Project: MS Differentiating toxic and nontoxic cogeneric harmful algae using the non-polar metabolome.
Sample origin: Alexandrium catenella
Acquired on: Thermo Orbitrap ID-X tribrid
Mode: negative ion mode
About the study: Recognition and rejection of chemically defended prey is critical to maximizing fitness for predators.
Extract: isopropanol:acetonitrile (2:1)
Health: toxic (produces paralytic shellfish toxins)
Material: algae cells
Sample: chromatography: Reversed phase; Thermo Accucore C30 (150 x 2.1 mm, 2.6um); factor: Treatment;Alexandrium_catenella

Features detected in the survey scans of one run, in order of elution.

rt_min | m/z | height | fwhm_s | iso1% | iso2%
0.77 | 290.817 | 1.7e5 | 4 | - | -
0.77 | 159.905 | 1.5e5 | 3 | - | -
0.77 | 330.754 | 1.5e5 | 4 | - | -
0.77 | 306.762 | 1.4e5 | 5 | - | -
0.77 | 314.854 | 1.4e5 | 7 | - | -
0.77 | 184.927 | 1.2e5 | 7 | - | -
0.77 | 228.806 | 1.2e5 | 2 | - | -
0.77 | 484.633 | 9.1e4 | 3 | - | -
0.77 | 542.592 | 9.0e4 | 4 | - | -
0.77 | 482.800 | 8.9e4 | 6 | - | -
0.77 | 295.874 | 8.8e4 | 3 | - | -
0.77 | 284.775 | 8.3e4 | 5 | - | -
0.78 | 269.892 | 5.4e5 | 5 | 30 | 83
0.78 | 370.876 | 4.1e5 | 9 | 25 | 21
0.78 | 238.836 | 3.9e5 | 4 | - | -
0.78 | 165.940 | 2.9e5 | 7 | - | -
0.78 | 586.810 | 2.3e5 | 6 | - | -
0.78 | 273.887 | 1.8e5 | 4 | - | -
0.78 | 286.822 | 1.7e5 | 6 | - | -
0.78 | 313.858 | 1.4e5 | 6 | - | -
0.78 | 302.828 | 1.4e5 | 7 | - | -
0.78 | 418.746 | 1.4e5 | 4 | - | -
0.78 | 311.861 | 1.0e5 | 6 | - | -
0.78 | 266.932 | 8.8e4 | 6 | - | -
0.79 | 312.857 | 3.3e5 | 7 | - | -
0.79 | 310.860 | 2.3e5 | 8 | - | -
0.79 | 481.864 | 2.0e5 | 7 | - | -
0.79 | 474.828 | 1.9e5 | 7 | 48 | -
0.79 | 492.829 | 1.9e5 | 8 | - | -
0.79 | 152.973 | 1.8e5 | 7 | - | -
0.79 | 296.851 | 1.6e5 | 8 | - | -
0.79 | 224.907 | 1.5e5 | 5 | - | -
0.79 | 298.849 | 1.5e5 | 8 | - | -
0.79 | 304.825 | 1.4e5 | 5 | - | -
0.79 | 596.839 | 1.3e5 | 8 | - | -
0.79 | 268.862 | 1.3e5 | 7 | - | -
0.79 | 290.957 | 1.1e5 | 6 | - | -
0.79 | 172.841 | 1.1e5 | 4 | - | -
0.79 | 167.937 | 9.7e4 | 7 | - | -
0.79 | 392.870 | 8.8e4 | 7 | - | -
0.80 | 482.860 | 4.1e5 | 8 | - | -
0.80 | 483.861 | 2.5e5 | 4 | - | -
0.80 | 470.834 | 2.4e5 | 7 | - | -
0.80 | 484.857 | 2.1e5 | 7 | - | -
0.80 | 358.850 | 2.0e5 | 8 | - | -
0.80 | 587.811 | 1.6e5 | 3 | - | -
0.80 | 584.813 | 1.6e5 | 4 | - | -
0.80 | 448.893 | 1.4e5 | 4 | - | -
0.80 | 471.835 | 1.4e5 | 7 | - | -
0.80 | 323.886 | 1.2e5 | 8 | - | -
0.80 | 552.785 | 1.1e5 | 7 | - | -
0.80 | 540.819 | 1.0e5 | 7 | - | -
0.80 | 464.799 | 9.2e4 | 6 | - | -
0.81 | 480.863 | 3.7e5 | 8 | - | -
0.81 | 322.886 | 3.2e5 | 9 | - | -
0.81 | 494.826 | 3.0e5 | 4 | - | -
0.81 | 504.855 | 2.9e5 | 4 | 35 | 37
0.81 | 380.905 | 2.8e5 | 8 | - | -
0.81 | 436.867 | 2.7e5 | 6 | - | -
0.81 | 356.853 | 1.7e5 | 9 | - | -
0.81 | 550.848 | 1.7e5 | 3 | - | -
0.81 | 324.883 | 1.6e5 | 8 | - | -
0.81 | 426.838 | 1.6e5 | 9 | - | -
0.81 | 562.812 | 1.5e5 | 8 | - | -
0.81 | 626.866 | 1.4e5 | 5 | - | -
0.81 | 274.963 | 1.3e5 | 3 | - | -
0.81 | 588.808 | 1.3e5 | 7 | - | -
0.81 | 572.841 | 1.3e5 | 4 | - | -
0.81 | 310.093 | 1.2e5 | 3 | - | -
0.81 | 594.842 | 1.2e5 | 7 | - | -
0.81 | 269.044 | 1.1e5 | 5 | - | -
0.81 | 212.940 | 9.3e4 | 7 | - | -
0.82 | 340.946 | 4.7e5 | 7 | 32 | -
0.82 | 490.892 | 4.5e5 | 6 | 51 | 69
0.82 | 330.917 | 4.3e5 | 11 | 30 | 56
0.82 | 512.886 | 3.1e5 | 4 | 52 | 57
0.82 | 502.857 | 2.6e5 | 5 | 40 | -
0.82 | 522.915 | 2.1e5 | 6 | - | -
0.82 | 502.918 | 1.9e5 | 4 | - | -
0.82 | 215.033 | 1.6e5 | 11 | - | -
0.82 | 220.098 | 1.5e5 | 4 | - | -
0.82 | 258.062 | 1.4e5 | 4 | - | -
0.82 | 628.863 | 1.3e5 | 4 | - | -
0.82 | 298.943 | 1.2e5 | 3 | - | -
0.82 | 580.872 | 1.1e5 | 4 | - | -
0.82 | 312.067 | 1.1e5 | 4 | - | -
0.82 | 636.894 | 1.1e5 | 3 | - | -
0.82 | 268.041 | 1.1e5 | 6 | - | -
0.82 | 222.969 | 1.1e5 | 11 | - | -
0.82 | 468.890 | 1.0e5 | 3 | - | -
0.82 | 618.834 | 9.7e4 | 8 | - | -
0.82 | 570.904 | 9.5e4 | 4 | - | -
0.82 | 597.840 | 8.7e4 | 8 | - | -
0.82 | 407.102 | 8.6e4 | 7 | - | -
0.83 | 237.044 | 4.7e5 | 8 | - | -
0.83 | 297.134 | 4.1e5 | 7 | - | -
0.83 | 500.921 | 3.7e5 | 6 | - | -
0.83 | 196.911 | 3.5e5 | 7 | - | -
0.83 | 558.878 | 3.3e5 | 4 | 47 | -
0.83 | 398.905 | 3.3e5 | 5 | - | -
0.83 | 167.002 | 3.1e5 | 6 | - | -
0.83 | 379.116 | 3.0e5 | 6 | - | -
0.83 | 408.934 | 2.8e5 | 6 | - | -
0.83 | 266.044 | 2.7e5 | 6 | - | -
0.83 | 332.150 | 2.5e5 | 4 | - | -
0.83 | 434.869 | 2.4e5 | 5 | 40 | -
0.83 | 501.921 | 2.2e5 | 5 | - | -
0.83 | 351.075 | 2.0e5 | 6 | - | -
0.83 | 305.945 | 1.7e5 | 2 | - | -
0.83 | 375.121 | 1.6e5 | 7 | - | -
0.83 | 209.944 | 1.6e5 | 6 | - | -
0.83 | 349.106 | 1.5e5 | 3 | - | -
0.83 | 192.067 | 1.5e5 | 8 | - | -
0.83 | 268.879 | 1.5e5 | 6 | - | -
0.83 | 241.917 | 1.5e5 | 4 | - | -
0.83 | 494.886 | 1.4e5 | 4 | - | -
0.83 | 280.047 | 1.4e5 | 4 | - | -
0.83 | 193.916 | 1.4e5 | 4 | - | -
0.83 | 548.851 | 1.4e5 | 3 | - | -
0.83 | 403.117 | 1.4e5 | 5 | - | -
0.83 | 326.065 | 1.3e5 | 6 | - | -
0.83 | 381.113 | 1.3e5 | 4 | - | -
0.83 | 451.138 | 1.2e5 | 6 | - | -
0.83 | 382.859 | 1.2e5 | 5 | - | -
0.83 | 433.118 | 1.2e5 | 6 | - | -
0.83 | 438.864 | 1.1e5 | 4 | - | -
0.83 | 570.844 | 1.1e5 | 3 | - | -
0.83 | 163.002 | 1.0e5 | 12 | - | -
0.83 | 159.982 | 1.0e5 | 11 | - | -
0.83 | 265.039 | 1.0e5 | 4 | - | -
0.83 | 423.125 | 9.2e4 | 4 | - | -
0.83 | 384.856 | 9.0e4 | 5 | - | -
0.83 | 289.917 | 8.9e4 | 3 | - | -
0.83 | 375.158 | 8.8e4 | 7 | - | -
0.84 | 454.927 | 4.6e5 | 6 | 38 | 48
0.84 | 371.127 | 3.7e5 | 7 | 23 | -
0.84 | 423.143 | 3.0e5 | 6 | 24 | 30
0.84 | 489.304 | 2.6e5 | 7 | - | -
0.84 | 310.070 | 2.5e5 | 5 | - | -
0.84 | 167.834 | 2.4e5 | 10 | - | -
0.84 | 466.186 | 2.4e5 | 6 | - | -
0.84 | 421.128 | 2.4e5 | 6 | - | -
0.84 | 393.132 | 2.2e5 | 6 | - | -
0.84 | 166.833 | 1.8e5 | 7 | - | -
0.84 | 307.096 | 1.7e5 | 6 | - | -
0.84 | 257.945 | 1.3e5 | 4 | - | -
0.84 | 407.112 | 1.2e5 | 7 | - | -
0.84 | 343.116 | 1.2e5 | 5 | - | -
0.84 | 433.164 | 1.1e5 | 8 | - | -
0.84 | 392.888 | 1.1e5 | 6 | - | -
0.84 | 377.137 | 1.1e5 | 7 | - | -
0.84 | 335.127 | 1.1e5 | 6 | - | -
0.84 | 180.859 | 1.0e5 | 8 | - | -
0.84 | 342.119 | 9.6e4 | 5 | - | -
0.84 | 409.145 | 8.3e4 | 4 | - | -
0.85 | 405.132 | 5.3e5 | 7 | 23 | 26
0.85 | 370.151 | 4.1e5 | 6 | 20 | -
0.85 | 158.846 | 2.7e5 | 8 | - | -
0.85 | 445.162 | 2.5e5 | 5 | - | -
0.85 | 343.131 | 2.4e5 | 7 | - | -
0.85 | 338.124 | 2.3e5 | 5 | - | -
0.85 | 407.148 | 2.0e5 | 6 | - | -
0.85 | 391.153 | 1.8e5 | 7 | - | -
0.85 | 419.148 | 1.7e5 | 7 | - | -
0.85 | 434.195 | 1.6e5 | 9 | - | -
0.85 | 294.039 | 1.5e5 | 5 | - | -
0.85 | 294.954 | 1.4e5 | 6 | - | -
0.85 | 333.111 | 1.4e5 | 5 | - | -
0.85 | 393.168 | 1.3e5 | 6 | - | -
0.85 | 408.125 | 1.2e5 | 4 | - | -
0.85 | 303.101 | 1.2e5 | 6 | - | -
0.85 | 293.080 | 1.2e5 | 7 | - | -
0.85 | 483.180 | 1.2e5 | 6 | - | -
0.85 | 347.126 | 1.2e5 | 5 | - | -
0.85 | 174.829 | 1.1e5 | 34 | - | -
0.85 | 385.142 | 1.1e5 | 4 | - | -
0.85 | 407.184 | 1.1e5 | 7 | - | -
0.85 | 441.169 | 1.0e5 | 9 | - | -
0.85 | 463.175 | 1.0e5 | 6 | - | -
0.85 | 435.143 | 1.0e5 | 5 | - | -
0.85 | 178.859 | 9.1e4 | 6 | - | -
0.85 | 174.861 | 9.1e4 | 4 | - | -
0.86 | 195.812 | 4.4e5 | 2 | - | -
0.86 | 363.121 | 2.4e5 | 7 | - | -
0.86 | 361.142 | 2.4e5 | 6 | - | -
0.86 | 715.471 | 2.2e5 | 9 | - | -
0.86 | 373.142 | 1.5e5 | 7 | - | -
0.86 | 481.139 | 1.5e5 | 4 | - | -
0.86 | 342.943 | 1.4e5 | 7 | - | -
0.86 | 295.119 | 1.3e5 | 8 | - | -
0.86 | 270.877 | 1.1e5 | 5 | - | -
0.86 | 457.164 | 1.1e5 | 8 | - | -
0.86 | 517.186 | 1.0e5 | 6 | - | -
0.86 | 356.924 | 9.8e4 | 6 | - | -
0.86 | 331.122 | 9.7e4 | 3 | - | -
0.86 | 417.132 | 8.7e4 | 4 | - | -
0.86 | 319.132 | 8.7e4 | 6 | - | -
0.86 | 220.054 | 8.6e4 | 6 | - | -
0.87 | 278.908 | 3.4e5 | 7 | - | -
0.87 | 160.843 | 2.8e5 | 7 | - | -
0.87 | 406.128 | 2.8e5 | 5 | - | -
0.87 | 349.142 | 1.1e5 | 6 | - | -
0.87 | 319.095 | 1.1e5 | 7 | - | -
0.87 | 159.860 | 9.7e4 | 7 | - | -
0.87 | 377.174 | 8.7e4 | 6 | - | -
0.87 | 413.174 | 8.7e4 | 7 | - | -
0.87 | 352.140 | 8.6e4 | 3 | - | -
0.87 | 239.093 | 8.5e4 | 3 | - | -
0.88 | 714.477 | 2.8e5 | 8 | - | -
0.88 | 381.132 | 2.4e5 | 9 | - | -
0.88 | 395.127 | 1.8e5 | 4 | - | -
0.88 | 501.191 | 1.8e5 | 7 | - | -
0.88 | 421.164 | 1.8e5 | 6 | - | -
0.88 | 209.085 | 1.5e5 | 7 | - | -
0.88 | 164.927 | 1.5e5 | 7 | - | -
0.88 | 280.905 | 1.4e5 | 6 | - | -
0.88 | 379.153 | 1.3e5 | 3 | - | -
0.88 | 221.889 | 1.2e5 | 7 | - | -
0.88 | 243.756 | 1.2e5 | 5 | - | -
0.88 | 429.169 | 1.2e5 | 7 | - | -
0.88 | 409.107 | 1.2e5 | 6 | - | -
0.88 | 779.305 | 1.1e5 | 8 | - | -
0.88 | 373.124 | 1.1e5 | 6 | - | -
0.88 | 747.316 | 1.0e5 | 8 | - | -
0.88 | 401.137 | 9.6e4 | 7 | - | -
0.88 | 163.847 | 9.0e4 | 6 | - | -
0.88 | 731.320 | 8.8e4 | 8 | - | -
0.88 | 276.954 | 8.4e4 | 7 | - | -
0.88 | 765.326 | 8.4e4 | 4 | - | -
0.88 | 209.834 | 3.5e5 | 6 | - | -
0.88 | 465.190 | 2.9e5 | 8 | 23 | 43
0.88 | 415.153 | 2.6e5 | 7 | - | -
0.88 | 359.126 | 2.0e5 | 6 | - | -
0.88 | 425.174 | 1.8e5 | 8 | 31 | 43
0.88 | 387.158 | 1.5e5 | 8 | - | -
0.88 | 471.180 | 1.5e5 | 7 | - | -
0.88 | 403.153 | 1.4e5 | 8 | - | -
0.88 | 335.150 | 1.3e5 | 8 | - | -
0.88 | 331.095 | 1.3e5 | 8 | - | -
0.88 | 221.843 | 1.2e5 | 6 | - | -
0.88 | 200.999 | 1.1e5 | 10 | - | -
0.88 | 421.200 | 1.1e5 | 7 | - | -
0.88 | 433.145 | 1.0e5 | 5 | - | -
0.88 | 161.850 | 1.0e5 | 6 | - | -
0.88 | 716.474 | 9.1e4 | 8 | - | -
0.89 | 431.148 | 3.1e5 | 7 | - | -
0.89 | 239.761 | 2.0e5 | 4 | - | -
0.89 | 195.103 | 1.5e5 | 8 | - | -
0.89 | 162.842 | 1.4e5 | 4 | - | -
0.89 | 546.009 | 1.4e5 | 6 | - | -
0.89 | 156.866 | 1.3e5 | 6 | - | -
0.89 | 417.150 | 1.1e5 | 7 | - | -
0.89 | 241.758 | 1.1e5 | 4 | - | -
0.89 | 353.160 | 1.1e5 | 9 | - | -
0.89 | 253.109 | 8.3e4 | 8 | - | -
0.90 | 467.154 | 2.2e5 | 6 | - | -
0.90 | 157.863 | 1.9e5 | 7 | - | -
0.90 | 402.917 | 1.8e5 | 10 | - | -
0.90 | 259.119 | 1.7e5 | 7 | - | -
0.90 | 164.839 | 1.6e5 | 8 | - | -
0.90 | 219.892 | 1.5e5 | 6 | - | -
0.90 | 203.799 | 1.4e5 | 6 | - | -
0.90 | 319.155 | 1.4e5 | 8 | - | -
0.90 | 421.143 | 1.3e5 | 7 | - | -
0.90 | 309.135 | 1.2e5 | 8 | - | -
0.90 | 227.060 | 1.1e5 | 8 | - | -
0.90 | 279.124 | 1.0e5 | 7 | - | -
0.90 | 357.147 | 9.7e4 | 8 | - | -
0.90 | 355.140 | 9.6e4 | 8 | - | -
0.90 | 433.200 | 9.6e4 | 6 | - | -
0.90 | 715.325 | 9.2e4 | 8 | - | -
0.90 | 375.181 | 9.2e4 | 8 | - | -
0.91 | 255.823 | 5.2e5 | 7 | - | -
0.91 | 242.177 | 3.8e5 | 6 | 16 | -
0.91 | 173.030 | 2.1e5 | 10 | - | -
0.91 | 219.846 | 2.0e5 | 7 | - | -
0.91 | 154.869 | 1.7e5 | 7 | - | -
0.91 | 243.124 | 1.4e5 | 6 | - | -
0.91 | 311.150 | 1.4e5 | 8 | - | -
0.91 | 509.165 | 1.3e5 | 5 | - | -
0.91 | 469.994 | 1.1e5 | 4 | - | -
0.91 | 455.185 | 1.1e5 | 9 | - | -
0.91 | 173.436 | 1.0e5 | 6 | - | -
0.91 | 343.140 | 1.0e5 | 8 | - | -
0.91 | 1586.013 | 9.7e4 | 8 | 90 | -
0.91 | 365.160 | 9.6e4 | 4 | - | -
0.91 | 323.150 | 9.2e4 | 8 | - | -
0.91 | 483.149 | 8.7e4 | 6 | - | -
0.91 | 611.311 | 8.7e4 | 3 | - | -
0.92 | 723.503 | 3.9e5 | 4 | 40 | -
0.92 | 259.817 | 1.6e5 | 7 | - | -
0.92 | 386.169 | 1.4e5 | 6 | - | -
0.92 | 215.869 | 1.1e5 | 8 | - | -
0.92 | 497.335 | 1.1e5 | 4 | - | -
0.92 | 521.990 | 1.1e5 | 5 | - | -
0.92 | 267.124 | 1.0e5 | 11 | - | -
0.92 | 337.166 | 1.0e5 | 10 | - | -
0.92 | 263.129 | 9.5e4 | 6 | - | -
0.92 | 355.131 | 9.0e4 | 8 | - | -
0.92 | 519.993 | 9.0e4 | 7 | - | -
0.92 | 443.185 | 8.8e4 | 6 | - | -
0.92 | 381.155 | 8.5e4 | 7 | - | -
0.92 | 439.174 | 8.4e4 | 7 | - | -
0.93 | 257.820 | 5.2e5 | 6 | - | -
0.93 | 359.150 | 3.2e5 | 6 | 22 | -
0.93 | 163.897 | 1.7e5 | 10 | - | -
0.93 | 265.109 | 1.5e5 | 9 | - | -
0.93 | 412.967 | 1.2e5 | 5 | - | -
0.93 | 494.013 | 1.1e5 | 4 | - | -
0.93 | 548.006 | 1.1e5 | 6 | - | -
0.93 | 467.997 | 9.4e4 | 5 | - | -
0.93 | 371.171 | 8.9e4 | 5 | - | -
0.93 | 293.140 | 8.9e4 | 9 | - | -
0.93 | 493.186 | 8.8e4 | 8 | - | -
0.93 | 251.129 | 8.4e4 | 8 | - | -
0.94 | 399.166 | 3.9e5 | 6 | 25 | -
0.94 | 431.171 | 2.3e5 | 4 | 27 | -
0.94 | 331.122 | 1.6e5 | 6 | - | -
0.94 | 287.096 | 1.3e5 | 8 | - | -
0.94 | 1080.750 | 1.2e5 | 12 | - | -
0.94 | 441.177 | 1.1e5 | 4 | - | -
0.94 | 221.118 | 1.0e5 | 10 | - | -
0.94 | 273.081 | 9.0e4 | 7 | - | -
0.94 | 301.112 | 8.8e4 | 8 | - | -
0.95 | 170.833 | 4.2e5 | 34 | - | -
0.95 | 661.338 | 4.1e5 | 14 | 40 | -
0.95 | 725.354 | 2.7e5 | 10 | 49 | -
0.95 | 189.008 | 1.8e5 | 16 | - | -
0.95 | 741.349 | 1.3e5 | 6 | - | -
0.95 | 386.103 | 1.1e5 | 6 | - | -
0.95 | 315.127 | 1.1e5 | 4 | - | -
0.95 | 757.344 | 1.0e5 | 6 | 59 | -
0.95 | 301.120 | 9.4e4 | 10 | - | -
0.95 | 405.192 | 8.9e4 | 8 | - | -
0.95 | 435.203 | 8.4e4 | 6 | - | -
0.96 | 221.082 | 4.4e5 | 5 | 12 | -
0.96 | 269.122 | 3.2e5 | 4 | 13 | -
0.96 | 1068.706 | 2.9e5 | 3 | - | -
0.96 | 172.830 | 2.5e5 | 33 | - | -
0.96 | 327.145 | 2.0e5 | 13 | - | -
0.96 | 383.153 | 1.7e5 | 7 | - | -
0.96 | 1103.679 | 1.7e5 | 4 | - | -
0.96 | 677.333 | 1.4e5 | 8 | 48 | -
0.96 | 172.832 | 1.3e5 | 28 | - | -
0.96 | 423.185 | 1.3e5 | 7 | - | -
0.96 | 1105.676 | 1.2e5 | 4 | - | -
0.96 | 455.198 | 1.2e5 | 6 | - | -
0.96 | 475.219 | 9.3e4 | 5 | - | -
0.96 | 513.144 | 9.2e4 | 5 | - | -
0.96 | 246.960 | 9.0e4 | 8 | - | -
0.96 | 549.181 | 9.0e4 | 6 | - | -
0.96 | 705.328 | 8.6e4 | 11 | - | -
0.97 | 510.110 | 3.1e5 | 4 | 19 | -
0.97 | 587.270 | 1.7e5 | 6 | 39 | -
0.97 | 710.363 | 1.5e5 | 13 | - | -
0.97 | 464.119 | 1.5e5 | 6 | - | -
0.97 | 571.276 | 1.4e5 | 8 | 40 | -
0.97 | 1550.032 | 1.4e5 | 7 | 102 | 57
0.97 | 457.195 | 9.7e4 | 6 | - | -
0.97 | 663.354 | 9.4e4 | 12 | - | -
0.97 | 1221.519 | 8.7e4 | 6 | - | -
0.97 | 739.334 | 8.3e4 | 10 | - | -
0.98 | 632.365 | 2.2e5 | 8 | 41 | -
0.98 | 465.227 | 1.0e5 | 5 | - | -
0.98 | 577.242 | 9.7e4 | 7 | - | -
0.99 | 249.153 | 2.5e5 | 4 | - | -
0.99 | 173.926 | 2.4e5 | 23 | - | -
0.99 | 235.134 | 2.2e5 | 5 | - | -
0.99 | 820.519 | 1.5e5 | 6 | 97 | -
0.99 | 285.117 | 1.2e5 | 5 | - | -
0.99 | 529.155 | 1.0e5 | 8 | - | -
0.99 | 415.176 | 9.1e4 | 7 | - | -
0.99 | 701.174 | 9.0e4 | 12 | - | -
0.99 | 269.130 | 8.4e4 | 6 | - | -
1.00 | 709.359 | 3.6e5 | 14 | - | -
1.00 | 373.150 | 2.8e5 | 7 | 23 | 19
1.00 | 159.975 | 2.7e5 | 36 | - | -
1.00 | 501.196 | 1.7e5 | 9 | - | -
1.00 | 723.339 | 1.2e5 | 16 | - | -
1.00 | 315.181 | 8.4e4 | 6 | - | -
1.00 | 156.981 | 1.3e5 | 13 | - | -
1.00 | 975.489 | 1.2e5 | 6 | - | -
1.00 | 321.171 | 8.7e4 | 8 | - | -
1.01 | 418.974 | 4.1e5 | 8 | - | -
1.01 | 168.836 | 2.9e5 | 34 | - | -
1.01 | 657.148 | 1.7e5 | 4 | - | -
1.01 | 629.153 | 1.1e5 | 12 | - | -
1.02 | 182.987 | 9.8e4 | 5 | - | -
1.03 | 622.359 | 3.1e5 | 16 | 40 | -
1.03 | 1079.747 | 1.7e5 | 12 | - | -
1.03 | 1273.790 | 1.6e5 | 8 | 76 | 37
1.03 | 659.322 | 1.4e5 | 8 | - | -
1.04 | 420.251 | 2.2e5 | 7 | - | -
1.04 | 333.171 | 1.7e5 | 11 | - | -
1.04 | 321.814 | 8.9e4 | 13 | - | -
1.05 | 639.358 | 1.8e5 | 13 | 27 | -
1.05 | 180.066 | 1.7e5 | 7 | - | -
1.05 | 488.239 | 1.5e5 | 7 | 35 | -
1.05 | 1243.779 | 1.2e5 | 8 | 70 | -
1.05 | 1227.784 | 1.1e5 | 10 | - | -
